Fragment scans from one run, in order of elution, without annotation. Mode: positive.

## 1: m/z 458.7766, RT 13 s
peaks = [(112.896, 300), (114.893, 165), (180.904, 233), (196.878, 677), (198.875, 87), (202.885, 72), (212.852, 1000), (214.852, 229), (218.860, 140), (220.857, 53), (234.837, 42), (276.818, 81), (278.813, 62), (292.793, 52), (294.790, 43), (304.837, 48), (320.810, 390), (322.805, 53), (336.782, 253), (338.787, 59), (338.817, 158), (352.758, 41), (354.792, 80), (360.803, 46), (376.778, 60), (392.751, 41)]

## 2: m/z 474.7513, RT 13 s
peaks = [(112.896, 358), (114.893, 201), (180.906, 172), (196.878, 659), (198.876, 122), (202.885, 86), (212.852, 1000), (214.850, 270), (218.860, 223), (234.835, 130), (236.870, 66), (260.843, 50), (276.821, 126), (278.817, 59), (292.790, 51), (294.792, 53), (298.828, 46), (304.836, 51), (320.808, 94), (336.783, 374), (338.781, 96), (338.820, 67), (352.757, 56), (354.792, 143), (356.794, 52), (376.773, 56)]

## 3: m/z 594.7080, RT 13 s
peaks = [(112.896, 693), (114.894, 367), (122.926, 86), (196.878, 233), (198.878, 57), (212.853, 1000), (214.850, 206), (218.862, 50), (234.836, 56), (256.812, 52), (260.846, 51), (270.815, 70), (276.819, 112), (292.793, 109), (294.790, 89), (308.769, 65), (310.766, 64), (320.808, 86), (334.780, 48), (336.783, 215), (338.781, 56), (338.820, 173), (340.817, 60), (350.749, 91), (352.757, 163), (354.792, 238), (360.795, 56), (370.766, 152), (372.760, 73), (376.773, 84), (392.748, 77), (412.753, 104), (418.762, 53), (428.723, 58), (434.736, 73), (444.702, 47)]

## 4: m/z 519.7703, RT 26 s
peaks = [(70.066, 179), (110.072, 111), (127.087, 1000), (128.090, 83), (129.103, 87), (155.082, 786), (156.085, 95), (175.119, 80), (198.123, 48), (226.119, 128), (252.134, 84), (257.125, 65), (258.108, 42), (335.146, 49), (380.170, 59), (390.246, 161), (394.207, 60), (398.166, 56), (412.193, 43), (442.733, 105), (443.235, 55), (491.205, 52), (519.772, 48)]

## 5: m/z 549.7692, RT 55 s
peaks = [(70.066, 106), (127.088, 1000), (128.090, 86), (147.077, 169), (155.083, 982), (156.083, 80), (226.120, 84), (227.102, 54), (244.129, 314), (245.134, 70), (252.135, 107), (266.113, 49), (301.153, 44), (398.205, 157), (400.197, 41), (424.203, 79), (472.732, 174), (473.234, 60), (477.239, 56), (500.732, 41), (521.258, 44), (549.770, 405)]

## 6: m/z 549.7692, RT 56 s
peaks = [(70.066, 177), (126.054, 58), (127.087, 1000), (128.090, 55), (147.077, 136), (155.082, 788), (156.086, 114), (195.115, 47), (227.104, 56), (244.130, 395), (252.135, 74), (301.153, 61), (398.204, 163), (424.206, 87), (424.715, 43), (472.732, 92), (473.235, 100), (476.198, 41), (491.222, 47), (493.207, 42), (528.260, 41), (541.259, 58), (541.762, 41), (549.769, 495)]

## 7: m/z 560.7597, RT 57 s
peaks = [(70.066, 36), (127.088, 124), (155.082, 120), (191.120, 38), (244.128, 42), (266.113, 36), (358.147, 54), (372.146, 46), (373.143, 40), (380.656, 173), (381.157, 66), (436.192, 166), (436.696, 84), (437.187, 47), (439.201, 39), (446.171, 56), (448.203, 87), (448.708, 34), (462.208, 114), (463.207, 71), (493.723, 57), (496.731, 126), (497.230, 76), (535.244, 34), (538.248, 129), (538.749, 67), (549.236, 101), (549.738, 83), (550.242, 48), (552.248, 98), (552.751, 74), (553.251, 34), (557.753, 252), (558.255, 135), (558.755, 59), (560.760, 1000)]

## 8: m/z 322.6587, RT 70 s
peaks = [(83.061, 113), (84.046, 41), (84.079, 41), (93.047, 65), (110.072, 1000), (111.072, 102), (129.103, 65), (131.002, 49), (136.076, 80), (136.932, 374), (147.074, 49), (149.010, 46), (154.943, 234), (156.079, 54), (165.052, 42), (172.953, 110), (175.122, 76), (176.075, 43), (176.120, 108), (185.103, 60), (190.963, 78), (225.096, 67), (228.979, 358), (229.985, 42), (231.123, 202), (232.973, 57), (238.165, 44), (244.129, 62), (246.989, 198)]

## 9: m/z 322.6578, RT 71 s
peaks = [(70.067, 53), (83.061, 87), (93.046, 60), (110.072, 1000), (111.073, 63), (120.056, 54), (120.076, 72), (127.087, 63), (131.001, 119), (136.932, 469), (152.078, 66), (154.942, 362), (172.953, 206), (176.083, 160), (176.121, 124), (179.094, 85), (180.998, 66), (197.103, 70), (202.107, 89), (225.096, 103), (228.979, 590), (229.980, 57), (231.123, 147), (239.116, 93), (246.989, 314)]

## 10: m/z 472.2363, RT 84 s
peaks = [(70.066, 146), (84.044, 63), (101.071, 42), (110.072, 352), (111.075, 42), (127.087, 113), (130.051, 49), (155.083, 103), (167.092, 86), (195.089, 73), (224.113, 76), (226.119, 101), (237.135, 87), (252.111, 101), (254.161, 264), (255.152, 53), (257.127, 102), (258.110, 63), (260.139, 44), (266.124, 62), (269.140, 47), (323.152, 46), (335.146, 147), (362.157, 44), (377.158, 55), (380.167, 125), (382.220, 119), (383.220, 48), (394.223, 54), (411.246, 473), (412.195, 69), (412.251, 131), (422.215, 87), (439.241, 1000), (440.242, 263), (463.203, 78)]

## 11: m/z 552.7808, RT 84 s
peaks = [(70.066, 159), (127.087, 1000), (128.088, 67), (147.075, 50), (155.082, 971), (156.085, 107), (167.119, 46), (195.113, 41), (226.119, 113), (244.130, 244), (252.135, 139), (385.197, 48), (427.216, 153), (427.719, 86), (475.744, 330), (476.245, 153), (476.747, 57), (506.752, 106), (524.273, 70), (552.780, 72)]

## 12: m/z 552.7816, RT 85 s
peaks = [(70.066, 157), (127.087, 956), (128.090, 76), (155.082, 1000), (156.084, 78), (195.113, 42), (198.125, 47), (226.120, 113), (244.130, 235), (252.135, 110), (323.172, 46), (427.217, 115), (427.718, 67), (475.743, 325), (476.247, 186), (476.748, 44), (506.749, 66), (524.269, 41), (552.776, 47)]

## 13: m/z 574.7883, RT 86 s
peaks = [(70.065, 171), (110.071, 55), (126.055, 58), (127.087, 881), (128.089, 62), (129.103, 124), (140.082, 69), (147.077, 180), (155.082, 1000), (156.085, 81), (167.119, 66), (195.114, 77), (198.123, 70), (226.119, 349), (244.130, 752), (245.132, 113), (252.134, 169), (277.141, 131), (283.140, 77), (294.168, 140), (323.173, 93), (341.181, 258), (342.186, 68), (355.162, 105), (372.225, 82), (394.173, 60), (397.218, 80), (412.184, 62), (449.224, 95), (481.208, 57), (497.750, 248), (498.252, 147), (526.227, 86), (528.734, 103), (543.288, 69), (574.784, 119)]

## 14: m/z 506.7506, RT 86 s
peaks = [(70.065, 79), (112.086, 23), (127.087, 307), (128.090, 34), (147.076, 46), (155.082, 239), (156.085, 20), (244.130, 88), (252.135, 19), (266.115, 26), (371.193, 21), (372.669, 18), (385.189, 78), (385.691, 30), (394.194, 45), (413.200, 19), (421.200, 22), (429.718, 20), (431.202, 17), (433.717, 22), (442.721, 273), (443.223, 147), (443.724, 32), (471.231, 22), (476.226, 21), (477.223, 20), (484.238, 74), (484.741, 49), (498.238, 89), (498.738, 60), (506.750, 1000)]

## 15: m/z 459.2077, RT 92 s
peaks = [(70.066, 322), (127.087, 1000), (128.091, 104), (130.049, 44), (147.077, 208), (155.082, 478), (156.082, 62), (185.093, 78), (198.124, 60), (226.118, 110), (227.105, 50), (244.130, 371), (245.129, 47), (252.132, 45), (266.110, 54), (269.162, 53), (322.145, 51), (331.159, 93), (353.142, 105), (380.193, 71), (382.170, 74), (382.670, 51), (395.165, 70), (405.186, 110), (410.162, 75), (430.696, 71), (431.197, 58), (451.189, 45)]

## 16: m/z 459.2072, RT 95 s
peaks = [(70.066, 272), (84.045, 45), (115.087, 48), (127.087, 1000), (128.090, 97), (130.050, 57), (147.076, 170), (155.082, 526), (157.098, 52), (185.092, 42), (226.119, 98), (227.102, 70), (244.129, 335), (252.135, 44), (266.110, 44), (269.162, 54), (331.161, 55), (353.145, 80), (382.169, 47), (395.163, 46), (405.186, 135), (410.166, 72), (430.696, 59), (431.196, 44), (433.181, 48)]

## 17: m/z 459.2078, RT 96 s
peaks = [(70.066, 322), (127.087, 1000), (128.090, 105), (130.050, 59), (147.077, 183), (155.082, 442), (156.086, 49), (157.097, 61), (226.119, 89), (227.104, 54), (244.129, 309), (245.133, 62), (252.134, 54), (266.111, 50), (283.140, 47), (323.132, 53), (331.161, 57), (353.142, 55), (382.168, 57), (395.165, 40), (405.184, 140), (406.187, 44), (410.167, 53), (430.697, 65), (431.201, 48), (433.178, 46)]

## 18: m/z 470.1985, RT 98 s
peaks = [(70.066, 497), (126.056, 150), (127.087, 573), (155.081, 291), (226.120, 139), (233.092, 172), (244.130, 220), (288.118, 1000), (289.113, 146), (302.114, 135), (314.113, 141), (323.123, 182), (332.135, 303), (379.148, 183), (380.156, 141), (388.156, 219), (394.154, 240), (394.656, 165), (403.160, 532), (403.665, 312), (418.719, 171), (421.157, 179), (429.676, 135), (430.176, 172), (435.672, 135), (436.172, 269), (444.679, 419), (445.183, 388), (445.679, 176), (447.688, 131), (458.677, 475), (459.179, 369), (467.190, 499), (467.693, 347), (468.194, 211), (470.197, 712)]

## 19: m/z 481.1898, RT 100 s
peaks = [(70.066, 212), (110.071, 176), (115.090, 97), (127.087, 329), (129.104, 111), (155.081, 248), (186.123, 107), (191.041, 80), (225.103, 60), (244.130, 112), (266.109, 54), (288.094, 252), (289.095, 67), (313.123, 59), (364.139, 59), (374.179, 178), (390.148, 80), (404.721, 70), (431.201, 115), (441.183, 55), (442.179, 58), (453.180, 59), (456.179, 68), (463.175, 293), (463.682, 130), (466.185, 682), (466.683, 250), (467.189, 78), (472.184, 52), (472.687, 52), (473.171, 109), (478.175, 96), (478.237, 123), (478.673, 52), (479.242, 52), (481.189, 1000)]

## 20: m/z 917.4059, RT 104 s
peaks = [(244.125, 11), (481.207, 8), (528.726, 8), (559.263, 6), (565.266, 8), (635.273, 6), (652.300, 29), (741.342, 12), (789.352, 16), (878.408, 6), (887.363, 6), (888.398, 8), (895.427, 58), (896.430, 31), (899.426, 10), (900.399, 13), (901.390, 11), (903.356, 24), (904.385, 16), (905.370, 8), (917.406, 1000)]

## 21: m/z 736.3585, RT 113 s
peaks = [(110.072, 245), (167.092, 66), (195.090, 39), (197.103, 253), (214.129, 190), (226.117, 62), (241.083, 53), (257.125, 149), (258.108, 112), (266.120, 51), (275.132, 51), (377.159, 43), (380.165, 53), (412.194, 49), (439.236, 59), (469.218, 44), (496.261, 71), (526.235, 50), (576.783, 44), (585.298, 100), (585.798, 75), (586.302, 47), (599.293, 101), (599.799, 92), (607.811, 119), (608.309, 82), (644.008, 73), (663.325, 134), (663.817, 56), (664.325, 56), (719.341, 40), (727.354, 45), (727.846, 167), (728.348, 111), (728.846, 62), (736.359, 1000)]

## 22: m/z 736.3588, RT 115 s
peaks = [(101.071, 27), (110.072, 160), (167.094, 32), (197.103, 115), (214.130, 105), (226.120, 44), (240.100, 37), (241.082, 45), (257.125, 117), (258.109, 90), (266.125, 49), (275.134, 71), (380.168, 31), (412.191, 58), (439.243, 41), (469.214, 26), (496.260, 87), (526.235, 42), (585.298, 109), (585.801, 86), (586.301, 30), (599.296, 96), (599.795, 80), (600.298, 29), (607.808, 100), (608.309, 55), (608.808, 35), (649.828, 28), (663.323, 140), (663.823, 135), (664.327, 60), (727.355, 42), (727.846, 121), (728.348, 107), (728.848, 64), (736.358, 1000)]

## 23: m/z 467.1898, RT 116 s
peaks = [(70.066, 200), (98.060, 119), (126.055, 190), (127.086, 724), (155.081, 1000), (156.084, 91), (195.113, 128), (213.123, 671), (224.086, 81), (244.130, 134), (252.135, 205), (279.106, 80), (288.115, 690), (310.176, 314), (323.126, 131), (332.133, 250), (374.652, 86), (379.149, 138), (380.152, 110), (388.157, 194), (394.156, 203), (403.162, 393), (403.662, 246), (421.160, 266), (427.161, 84), (429.672, 157), (430.178, 127), (435.673, 146), (436.170, 104), (444.675, 318), (445.180, 222), (458.186, 88), (458.675, 456), (459.176, 218), (459.674, 80), (467.190, 450)]

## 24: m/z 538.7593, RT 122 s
peaks = [(70.066, 106), (126.053, 64), (127.087, 551), (129.102, 42), (130.049, 102), (147.076, 443), (155.082, 544), (156.084, 49), (181.095, 57), (195.113, 59), (198.123, 46), (209.091, 66), (212.138, 46), (226.118, 140), (227.102, 144), (244.129, 1000), (245.131, 137), (252.132, 129), (283.139, 53), (323.172, 47), (340.160, 57), (349.184, 52), (354.178, 47), (380.198, 42), (454.205, 81), (461.741, 43), (471.223, 41), (477.242, 77)]

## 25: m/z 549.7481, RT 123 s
peaks = [(70.066, 127), (98.060, 42), (126.054, 60), (127.086, 923), (128.089, 77), (130.050, 90), (147.077, 281), (155.081, 1000), (156.083, 75), (198.124, 56), (209.090, 43), (224.141, 55), (226.119, 95), (227.103, 81), (229.092, 41), (244.129, 663), (245.130, 107), (246.133, 41), (252.133, 187), (266.112, 57), (283.136, 63), (323.170, 76), (424.191, 41), (424.689, 52), (427.217, 56), (437.179, 43), (472.711, 196), (473.210, 89), (475.741, 102), (476.236, 42), (524.270, 43), (549.747, 50)]

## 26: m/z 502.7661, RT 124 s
peaks = [(70.066, 331), (84.045, 72), (98.061, 88), (112.087, 219), (115.089, 80), (126.055, 178), (127.087, 109), (130.049, 100), (140.082, 76), (147.077, 289), (155.082, 117), (157.108, 186), (162.112, 75), (167.119, 139), (176.112, 67), (195.112, 204), (197.103, 75), (209.139, 86), (226.119, 141), (227.102, 93), (237.134, 182), (244.128, 1000), (245.131, 156), (254.161, 306), (269.159, 85), (324.162, 75), (341.181, 662), (342.183, 125), (366.214, 120), (374.707, 70), (381.201, 85), (397.217, 104), (479.273, 124), (480.260, 70), (492.773, 125), (493.273, 81)]

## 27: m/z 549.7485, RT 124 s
peaks = [(70.065, 189), (127.086, 763), (128.089, 56), (130.048, 43), (147.076, 188), (155.081, 1000), (156.084, 79), (195.112, 45), (209.092, 42), (226.119, 78), (227.103, 51), (244.129, 607), (245.132, 71), (252.135, 118), (323.172, 50), (424.186, 92), (472.713, 114), (473.213, 110), (475.739, 64), (477.246, 43)]

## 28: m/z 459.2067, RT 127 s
peaks = [(70.066, 179), (110.070, 94), (127.086, 1000), (128.092, 48), (130.049, 47), (147.075, 89), (155.082, 420), (156.084, 78), (195.112, 57), (213.122, 67), (226.120, 70), (244.130, 265), (252.132, 52), (331.158, 96), (375.145, 42), (380.191, 41), (382.164, 57), (382.669, 91), (405.182, 75), (410.164, 52), (431.196, 77), (441.173, 42), (446.205, 47)]

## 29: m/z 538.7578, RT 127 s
peaks = [(70.065, 125), (84.045, 47), (101.071, 44), (115.086, 40), (127.086, 421), (130.050, 109), (147.076, 403), (155.081, 498), (156.084, 53), (181.097, 55), (195.112, 68), (209.092, 62), (226.118, 146), (227.103, 107), (244.129, 1000), (245.132, 132), (252.134, 134), (283.140, 47), (323.170, 66), (340.125, 44), (340.159, 44), (349.188, 49), (380.192, 55), (454.205, 50), (471.233, 46), (477.244, 70)]

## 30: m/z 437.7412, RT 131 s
peaks = [(70.065, 203), (98.060, 93), (126.055, 198), (127.086, 1000), (128.090, 77), (129.102, 440), (147.076, 173), (155.081, 889), (156.084, 89), (167.118, 97), (186.123, 318), (195.112, 149), (227.101, 64), (244.129, 735), (245.131, 98), (252.133, 115), (283.176, 640), (284.180, 121), (312.178, 101), (360.704, 51), (372.222, 55), (380.228, 615), (381.231, 151)]

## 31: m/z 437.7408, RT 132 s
peaks = [(70.066, 296), (98.060, 132), (126.055, 187), (127.086, 1000), (128.089, 89), (129.102, 448), (130.105, 42), (147.076, 184), (155.081, 855), (156.084, 86), (167.117, 90), (186.123, 352), (187.127, 40), (195.112, 140), (227.102, 60), (244.128, 707), (245.132, 100), (252.133, 123), (283.176, 578), (284.179, 100), (312.178, 64), (372.222, 58), (380.228, 566), (381.231, 139)]

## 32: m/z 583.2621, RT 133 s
peaks = [(70.066, 127), (126.055, 42), (127.087, 385), (130.050, 110), (147.076, 352), (155.081, 424), (156.085, 44), (167.086, 47), (195.076, 58), (226.118, 95), (227.101, 156), (240.097, 48), (244.128, 1000), (245.132, 106), (252.134, 100), (269.162, 58), (282.107, 41), (307.096, 47), (323.171, 69), (324.116, 112), (354.177, 65), (380.189, 81), (508.247, 73)]

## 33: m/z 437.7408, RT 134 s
peaks = [(70.066, 331), (84.081, 40), (98.060, 130), (126.055, 216), (127.087, 1000), (128.089, 86), (129.102, 473), (147.076, 189), (155.081, 770), (156.084, 74), (167.117, 89), (172.108, 44), (186.123, 345), (195.112, 137), (227.102, 55), (244.129, 682), (245.132, 97), (252.133, 102), (283.176, 549), (284.179, 96), (312.177, 57), (372.223, 53), (380.228, 501), (381.231, 125)]

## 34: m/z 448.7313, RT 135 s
peaks = [(70.066, 269), (110.072, 53), (126.054, 60), (127.086, 1000), (128.090, 109), (147.077, 91), (155.081, 711), (156.084, 92), (244.128, 116), (252.134, 52), (291.142, 105), (292.129, 82), (323.168, 101), (343.175, 67), (371.695, 52), (388.193, 288), (389.183, 128), (402.210, 103), (420.223, 204), (421.223, 42)]

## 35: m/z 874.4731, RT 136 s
peaks = [(70.065, 14), (126.053, 10), (127.087, 36), (155.080, 117), (156.084, 12), (195.115, 19), (224.138, 10), (234.123, 11), (244.128, 35), (252.134, 109), (253.138, 13), (283.176, 32), (349.186, 74), (350.193, 13), (372.223, 17), (380.229, 120), (381.231, 24), (446.237, 12), (477.279, 165), (478.284, 44), (503.258, 18), (504.267, 10), (526.295, 22), (574.333, 21), (623.346, 84), (624.354, 34), (631.351, 141), (632.356, 48), (633.356, 11), (720.399, 155), (721.401, 56), (722.399, 14), (728.402, 10), (817.453, 11), (857.448, 10), (874.472, 1000)]

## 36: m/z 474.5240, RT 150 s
peaks = [(70.069, 572), (84.048, 99), (84.085, 113), (98.065, 162), (101.075, 62), (110.076, 279), (115.092, 140), (126.061, 200), (127.092, 1000), (128.095, 81), (129.108, 500), (155.088, 740), (156.091, 72), (167.125, 113), (172.116, 67), (175.126, 151), (186.132, 216), (195.121, 151), (198.133, 129), (226.128, 316), (252.144, 126), (262.162, 77), (266.126, 126), (269.172, 76), (283.152, 178), (283.189, 241), (323.185, 89), (335.161, 71), (366.228, 75), (371.713, 89), (380.243, 269), (381.246, 60), (390.262, 283), (391.263, 55), (394.223, 60), (442.750, 82)]

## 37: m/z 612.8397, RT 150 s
peaks = [(70.069, 167), (110.077, 56), (115.091, 56), (127.092, 1000), (128.095, 74), (155.088, 752), (156.091, 92), (195.121, 47), (212.148, 55), (213.132, 360), (226.128, 132), (252.144, 110), (254.172, 185), (269.172, 113), (323.185, 52), (335.162, 45), (352.213, 51), (354.193, 47), (369.239, 60), (380.208, 101), (466.296, 438), (467.300, 126), (478.268, 43), (478.760, 48), (505.283, 44), (508.269, 62), (535.799, 139), (536.300, 90), (577.308, 56), (584.327, 168), (584.828, 114), (585.329, 43), (603.359, 57), (604.330, 65), (605.304, 90), (612.839, 768)]

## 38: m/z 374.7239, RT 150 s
peaks = [(70.069, 589), (98.066, 49), (110.076, 78), (112.092, 143), (113.076, 65), (115.092, 49), (116.076, 60), (125.077, 62), (126.060, 93), (127.092, 831), (128.095, 59), (130.055, 79), (136.081, 99), (143.088, 78), (147.083, 294), (151.129, 71), (155.088, 202), (157.115, 57), (167.126, 103), (185.111, 700), (186.114, 81), (192.122, 80), (194.137, 199), (195.122, 589), (209.148, 76), (212.148, 62), (213.133, 160), (227.114, 80), (237.144, 265), (244.140, 1000), (245.142, 124), (254.172, 655), (255.173, 84), (282.167, 81), (341.196, 771), (342.196, 116)]

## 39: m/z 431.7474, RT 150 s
peaks = [(70.069, 389), (71.071, 44), (101.076, 65), (110.076, 163), (112.092, 79), (113.075, 46), (115.092, 118), (126.060, 65), (127.092, 1000), (128.095, 79), (133.067, 74), (155.088, 315), (167.125, 67), (169.067, 53), (185.111, 403), (192.122, 43), (194.138, 95), (195.121, 329), (198.131, 52), (209.148, 52), (212.148, 109), (226.128, 235), (237.145, 178), (243.119, 94), (244.101, 53), (244.139, 96), (254.172, 428), (255.174, 76), (261.130, 69), (282.169, 86), (295.188, 47), (323.186, 74), (341.159, 97), (358.187, 279), (359.190, 60), (408.251, 107)]

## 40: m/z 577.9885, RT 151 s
peaks = [(70.069, 298), (98.065, 78), (110.077, 318), (115.092, 88), (126.061, 165), (127.093, 1000), (128.096, 79), (155.089, 627), (162.111, 120), (167.101, 69), (167.126, 86), (195.123, 138), (198.134, 100), (226.130, 297), (235.131, 66), (244.142, 172), (252.122, 94), (323.188, 76), (334.179, 68), (335.163, 144), (341.702, 125), (352.190, 82), (354.194, 99), (363.161, 66), (380.201, 79), (390.231, 260), (390.733, 125), (397.240, 67), (422.236, 74), (438.759, 177), (439.262, 139), (457.275, 68), (463.229, 96), (487.288, 287), (487.790, 161), (494.296, 87)]

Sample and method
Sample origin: Homo sapiens
Mass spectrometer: maXis
Study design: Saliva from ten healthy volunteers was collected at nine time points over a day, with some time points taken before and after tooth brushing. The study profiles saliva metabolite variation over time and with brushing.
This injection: material: saliva; extract: methanol; time: time point 7
Data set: SEED - Saliva Metabolomics
Tags: SEED, Saliva
Repository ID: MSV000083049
